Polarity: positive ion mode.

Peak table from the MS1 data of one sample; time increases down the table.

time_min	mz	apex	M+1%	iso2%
11.93	434.214	8.7e0	-	-
11.94	117.958	8.9e0	-	-
11.96	158.965	4.5e1	-	-
11.96	433.220	3.5e1	-	-
11.97	139.992	4.1e1	-	-
11.97	545.345	1.9e1	-	-
11.98	110.023	3.0e1	-	-
11.98	241.886	1.2e1	-	-
11.99	165.989	1.5e1	-	-
12.00	336.258	1.8e1	-	-
12.00	909.415	9.1e0	-	-
12.02	158.962	4.6e1	-	-
12.02	184.989	3.0e1	-	-
12.02	111.523	2.9e1	-	-
12.02	401.271	2.5e1	-	-
12.02	434.218	9.1e0	-	-
12.02	154.968	9.1e0	-	-
12.04	357.271	1.7e1	-	-
12.06	380.304	1.1e1	-	-
12.06	159.976	1.0e1	-	-
12.06	440.326	8.1e0	-	-
12.07	145.958	1.2e1	-	-
12.08	139.993	4.3e1	-	-
12.08	117.966	1.1e1	-	-
12.08	111.526	3.0e1	-	-
12.08	158.006	2.4e1	-	-
12.08	415.199	9.1e0	-	-
12.09	130.974	1.2e1	-	-
12.09	112.963	9.1e0	-	-
12.11	156.990	1.0e1	-	-
12.15	579.258	3.4e1	-	-
12.15	840.440	1.5e1	-	-
12.16	141.000	2.0e1	-	-
12.16	296.133	8.1e0	-	-
12.17	130.011	1.4e1	-	-
12.18	101.515	8.1e0	-	-
12.19	597.269	1.8e1	-	-
12.19	598.217	8.1e0	-	-
12.19	182.969	3.0e1	-	-
12.19	243.871	9.1e0	-	-
12.20	165.987	1.9e1	-	-
12.20	433.211	1.1e1	-	-
12.21	130.969	1.8e1	-	-
12.21	137.968	1.4e1	-	-
12.23	480.282	2.1e1	-	-
12.24	186.962	3.0e1	-	-
12.24	141.964	4.3e1	-	-
12.24	100.015	1.5e1	-	-
12.24	130.973	1.3e1	-	-
12.25	128.958	2.3e1	-	-
12.26	184.985	4.3e1	14	-
12.26	839.431	2.5e1	-	-
12.27	113.968	3.7e1	-	-
12.27	125.969	1.2e1	-	-
12.27	156.984	9.1e0	-	-
12.29	113.019	2.0e1	-	-
12.29	433.203	1.0e1	-	-
12.30	524.352	1.4e1	-	-
12.30	101.079	1.1e1	-	-
12.30	102.014	8.1e0	-	-
12.31	156.993	1.1e1	-	-
12.32	840.439	1.9e1	-	-
12.34	145.956	2.0e1	-	-
12.34	128.957	1.9e1	-	-
12.35	223.989	1.7e1	-	-
12.36	839.449	2.4e1	-	-
12.36	241.886	1.4e1	-	-
12.36	117.964	1.1e1	-	-
12.37	154.985	2.4e1	-	-
12.38	335.247	4.3e1	-	-
12.38	112.522	2.4e1	-	-
12.39	115.970	2.7e1	-	-
12.39	140.998	2.2e1	-	-
12.39	101.075	1.5e1	-	-
12.40	336.258	1.3e1	-	-
12.41	839.428	2.2e1	-	-
12.41	433.216	1.4e1	-	-
12.42	158.004	2.9e1	-	-
12.43	101.014	8.1e0	-	-
12.43	284.906	8.1e0	-	-
12.44	130.969	1.2e1	-	-
12.45	184.984	4.1e1	10	-
12.45	143.964	3.5e1	-	-
12.45	100.018	1.6e1	-	-
12.46	137.969	1.3e1	-	-
12.46	480.279	2.7e1	-	-
12.47	140.995	2.5e1	-	-
12.48	158.961	3.3e1	-	-
12.54	243.880	1.9e1	-	-
12.55	128.954	1.1e1	-	-
12.56	141.967	4.6e1	-	-
12.57	149.028	4.8e1	-	-
12.58	101.076	1.6e1	-	-
12.58	156.992	1.0e1	-	-
12.58	101.514	8.1e0	-	-
12.60	145.957	1.6e1	-	-
12.60	100.014	1.4e1	-	-
12.61	130.973	1.1e1	-	-
12.61	150.028	1.1e1	-	-
12.62	165.989	1.5e1	-	-
12.62	145.952	1.3e1	-	-
12.63	895.345	1.2e1	-	-
12.64	113.969	3.1e1	-	-
12.65	101.074	1.8e1	-	-
12.66	117.963	1.2e1	-	-
12.66	861.409	1.1e1	-	-
12.67	243.875	1.5e1	-	-
12.68	117.972	1.3e1	-	-
12.68	494.781	1.0e1	-	-
12.68	158.004	1.9e1	-	-
12.68	125.965	1.1e1	-	-
12.68	101.511	1.0e1	-	-
12.69	114.019	9.1e0	-	-
12.70	128.957	1.5e1	-	-
12.71	453.758	1.8e1	-	-
12.72	140.998	2.9e1	-	-
12.73	141.961	3.7e1	-	-
12.73	130.013	1.4e1	-	-
12.73	546.292	1.0e1	-	-
12.74	839.432	3.6e1	-	-
12.74	184.986	5.0e1	-	-
12.75	158.965	3.8e1	-	-
12.76	115.972	3.2e1	-	-
12.76	241.880	1.8e1	-	-
12.76	137.972	1.8e1	-	-
12.77	144.984	1.2e1	-	-
12.79	243.875	2.0e1	-	-
12.79	149.028	1.1e1	-	-
12.79	113.970	3.1e1	-	-
12.82	117.965	1.3e1	-	-
12.83	840.428	2.0e1	-	-
12.84	140.999	2.8e1	-	-
12.84	101.077	1.9e1	-	-
12.85	182.962	2.8e1	-	-
12.85	839.423	3.4e1	71	-
12.85	862.419	9.1e0	-	-
12.86	243.883	1.8e1	-	-
12.86	101.511	1.2e1	-	-
12.87	861.417	9.1e0	-	-
12.88	138.976	1.1e1	-	-
12.89	100.966	9.1e0	-	-
12.90	509.255	5.3e1	-	-
12.90	492.255	9.1e0	-	-
12.91	125.968	1.0e1	-	-
12.92	100.017	1.3e1	-	-
12.94	113.966	2.2e1	-	-
12.94	128.959	1.6e1	-	-
12.94	313.892	8.5e0	-	-
12.95	143.966	4.2e1	-	-
12.95	565.172	2.0e1	-	-
12.95	158.006	1.3e1	-	-
12.95	114.021	8.1e0	-	-
12.96	531.239	3.8e1	-	-
12.96	145.962	2.2e1	-	-
12.96	130.974	1.3e1	-	-
12.96	141.959	2.6e1	-	-
12.96	491.253	2.4e1	-	-
12.97	165.990	1.6e1	-	-
12.97	748.360	1.0e1	-	-
12.98	531.230	3.3e1	-	-
12.98	141.003	2.4e1	-	-
12.98	113.971	2.4e1	-	-
12.99	509.253	3.6e1	-	-
12.99	115.969	3.1e1	-	-
12.99	895.380	2.7e1	-	-
12.99	101.970	9.1e0	-	-
13.00	141.983	3.7e1	-	-
13.00	339.270	1.3e1	-	-
13.01	158.003	1.3e1	-	-
13.01	545.356	3.0e1	-	-
13.01	747.369	1.6e1	-	-
13.01	861.396	1.6e1	-	-
13.02	184.986	4.6e1	-	-
13.02	112.522	3.0e1	-	-
13.02	896.430	2.0e1	-	-
13.02	890.467	1.9e1	-	-
13.03	156.986	1.1e1	-	-
13.05	137.967	1.6e1	-	-
13.06	101.076	1.6e1	-	-
13.06	128.954	1.5e1	-	-
13.06	114.018	1.1e1	-	-
13.07	130.008	8.1e0	-	-
13.08	840.445	1.7e1	-	-
13.10	223.986	1.9e1	-	-
13.10	142.991	1.5e1	-	-
13.10	149.028	1.0e1	-	-
13.10	114.023	8.1e0	-	-
13.11	140.997	3.2e1	-	-
13.12	711.414	1.6e1	-	-
13.12	158.007	1.6e1	-	-
13.12	284.909	1.0e1	-	-
13.12	130.972	9.1e0	-	-
13.12	839.432	4.5e1	-	-
13.12	112.523	2.2e1	-	-
13.13	241.874	1.5e1	-	-
13.13	465.698	8.1e0	-	-
13.15	101.079	1.4e1	-	-
13.15	138.978	9.1e0	-	-
13.16	110.023	3.1e1	-	-
13.17	256.902	1.3e1	-	-
13.17	137.967	1.1e1	-	-
13.18	113.969	2.6e1	-	-
13.18	313.894	1.3e1	-	-
13.20	243.879	3.5e1	-	-
13.21	100.514	6.0e1	-	-
13.21	435.232	2.9e1	-	-
13.22	256.912	1.1e1	-	-
13.22	101.011	9.1e0	-	-
13.22	458.212	9.0e0	-	-
13.23	491.139	2.5e1	-	-
13.25	112.522	2.9e1	-	-
13.25	137.967	1.5e1	-	-
13.25	896.362	1.5e1	-	-
13.26	841.456	1.3e1	-	-
13.27	184.983	6.1e1	-	-
13.27	895.347	2.5e1	-	-
13.27	101.017	1.0e1	-	-
13.28	839.434	4.7e1	-	-
13.28	417.218	4.5e1	-	-
13.28	101.077	1.7e1	-	-
13.28	857.464	8.1e0	-	-
13.29	140.999	3.7e1	-	-
13.29	145.959	2.7e1	-	-
13.30	243.882	3.4e1	-	-
13.30	493.120	1.2e1	-	-
13.31	113.019	3.1e1	-	-
13.31	186.983	2.4e1	-	-
13.31	143.000	1.6e1	-	-
13.31	130.972	1.0e1	-	-
13.32	840.446	2.2e1	-	-
13.34	101.011	1.3e1	-	-
13.35	145.956	2.3e1	-	-
13.35	261.213	1.2e1	-	-
13.35	112.965	8.1e0	-	-
13.36	100.017	1.8e1	-	-
13.37	353.252	3.1e1	-	-
13.37	113.022	2.4e1	-	-
13.37	101.073	1.4e1	-	-
13.37	256.917	1.4e1	-	-
13.37	165.982	1.3e1	-	-
13.37	313.891	1.0e1	-	-
13.38	112.521	3.1e1	-	-
13.38	186.979	2.8e1	-	-
13.38	896.359	1.2e1	-	-
13.38	114.017	8.1e0	-	-
13.40	113.968	2.1e1	-	-
13.40	125.971	1.1e1	-	-
13.41	141.989	3.8e1	-	-
13.41	112.519	2.5e1	-	-
13.43	898.344	9.1e0	-	-
13.44	338.262	1.5e1	-	-
13.44	473.240	1.3e1	-	-
13.45	182.966	3.2e1	-	-
13.45	113.019	2.5e1	-	-
13.45	186.975	3.0e1	-	-
13.45	223.981	2.1e1	-	-
13.45	245.870	9.9e0	-	-
13.46	115.971	3.1e1	-	-
13.46	101.513	1.2e1	-	-
13.47	641.075	1.3e1	-	-
13.48	140.999	3.5e1	-	-
13.48	158.964	2.4e1	-	-
13.48	138.981	1.0e1	-	-
13.49	639.077	2.0e1	-	-
13.49	101.077	1.7e1	-	-
13.50	578.161	2.4e1	-	-
13.50	117.964	1.3e1	-	-
13.50	154.967	1.1e1	-	-
13.50	156.992	1.1e1	-	-
13.50	514.291	8.1e0	-	-
13.51	856.434	1.3e1	-	-
13.52	313.245	2.5e1	-	-
13.52	491.239	2.1e1	-	-
13.53	291.596	1.9e1	-	-
13.53	449.239	1.5e1	-	-
13.54	154.971	1.4e1	-	-
13.54	527.195	1.1e1	-	-
13.55	302.966	6.2e1	-	-
13.55	893.410	1.9e1	-	-
13.55	142.987	1.6e1	-	-
13.55	818.449	9.1e0	-	-
13.56	141.986	3.7e1	-	-
13.56	101.078	2.4e1	-	-
13.56	895.346	1.9e1	-	-
13.56	617.379	8.1e0	-	-
13.56	448.233	5.9e1	-	-
13.56	337.258	4.9e1	-	-
13.56	184.983	4.4e1	-	-
13.56	223.990	2.2e1	-	-
13.56	101.512	1.2e1	-	-
13.57	509.252	2.0e1	-	-
13.57	300.966	1.9e1	-	-
13.57	101.011	1.2e1	-	-
13.57	1019.343	1.1e1	-	-
13.58	537.162	3.6e1	-	-
13.58	313.260	2.7e1	-	-
13.58	895.362	2.4e1	-	-
13.59	987.425	2.8e1	-	-
13.59	269.087	1.6e1	-	-
13.59	856.447	1.4e1	43	-
13.59	137.968	1.0e1	-	-
13.60	271.089	3.1e1	-	-
13.60	141.984	3.1e1	-	-
13.60	186.977	2.6e1	-	-
13.60	711.153	2.3e1	-	-
13.60	270.592	2.2e1	-	-
13.60	643.071	1.0e1	-	-
13.61	506.225	6.4e1	-	-
13.61	641.081	1.7e1	-	-
13.61	144.982	1.2e1	-	-
13.61	290.600	5.2e1	-	-
13.61	304.964	3.0e1	-	-
13.61	491.254	2.7e1	-	-
13.61	1021.376	2.3e1	-	-
13.61	165.988	1.3e1	-	-
13.62	1023.380	1.9e1	-	-
13.62	245.881	1.3e1	-	-
13.62	117.966	1.1e1	-	-
13.63	141.958	2.6e1	-	-
13.63	511.195	2.5e1	-	-
13.63	291.598	2.5e1	-	-
13.63	917.415	9.1e0	-	-
13.64	158.960	2.2e1	-	-
13.64	291.099	1.3e1	-	-
13.64	165.983	1.2e1	-	-
13.65	485.261	1.0e1	-	-
13.66	540.154	4.2e1	-	-
13.66	141.000	3.1e1	-	-
13.66	417.219	2.4e1	-	-
13.66	241.879	2.1e1	-	-
13.66	284.905	1.3e1	-	-
13.67	713.160	1.1e1	-	-
13.67	448.227	5.3e1	25	-
13.67	895.325	1.9e1	-	-
13.67	538.177	1.3e1	-	-
13.68	541.158	6.1e1	-	-
13.68	270.589	1.7e1	-	-
13.68	114.020	1.3e1	-	-
13.68	614.460	1.1e1	-	-
13.69	100.019	2.1e1	-	-
13.70	143.964	5.8e1	-	-
13.70	685.060	1.4e1	-	-
13.70	512.188	1.2e1	-	-
13.71	138.984	1.3e1	-	-
13.72	101.513	1.2e1	-	-
13.72	269.093	9.1e0	-	-
13.72	112.520	3.1e1	-	-
13.72	263.236	1.0e1	-	-
13.73	277.206	9.1e0	-	-
13.74	506.238	2.9e1	-	-
13.74	840.430	1.6e1	-	-
13.75	817.450	1.2e1	-	-
13.76	841.473	1.3e1	-	-
13.76	101.013	1.0e1	-	-
13.76	100.968	8.1e0	-	-
13.77	143.963	5.7e1	-	-
13.77	241.882	1.8e1	-	-
13.78	165.988	1.7e1	-	-
13.78	525.343	1.8e1	-	-
13.79	223.985	2.0e1	-	-
13.81	524.345	4.9e1	-	-
13.81	111.527	4.6e1	-	-
13.82	141.989	3.0e1	-	-
13.83	186.981	2.9e1	-	-
13.83	896.349	1.7e1	-	-
13.83	178.991	8.8e0	-	-
13.83	417.214	2.2e1	-	-
13.86	186.976	3.6e1	-	-
13.86	113.971	1.3e1	-	-
13.86	241.883	1.1e1	-	-
13.87	895.340	1.8e1	-	-
13.89	286.901	1.2e1	-	-
13.90	295.882	1.0e1	-	-
13.91	111.525	5.8e1	-	-
13.92	101.513	1.3e1	-	-
13.92	188.974	8.1e0	-	-
13.93	839.441	4.1e1	-	-
13.94	154.971	1.8e1	-	-
13.94	897.348	1.5e1	-	-
13.96	112.522	3.1e1	-	-
13.98	840.437	1.6e1	-	-
13.98	114.019	1.3e1	-	-
13.99	113.968	1.5e1	-	-
13.99	590.520	9.3e0	-	-
14.00	142.993	1.6e1	-	-
14.00	138.979	9.1e0	-	-
14.00	895.336	2.1e1	-	-
14.00	633.361	1.2e1	-	-
14.01	243.881	5.3e1	-	-
14.01	165.989	2.1e1	-	-
14.02	137.967	1.4e1	-	-
14.02	526.393	9.1e0	-	-
14.04	284.903	1.9e1	-	-
14.05	182.964	3.1e1	-	-
14.05	101.075	2.0e1	-	-
14.05	117.961	1.1e1	-	-
14.05	143.962	5.7e1	-	-
14.05	466.399	1.3e1	-	-
14.06	592.540	1.1e1	-	-
14.06	399.290	8.1e0	-	-
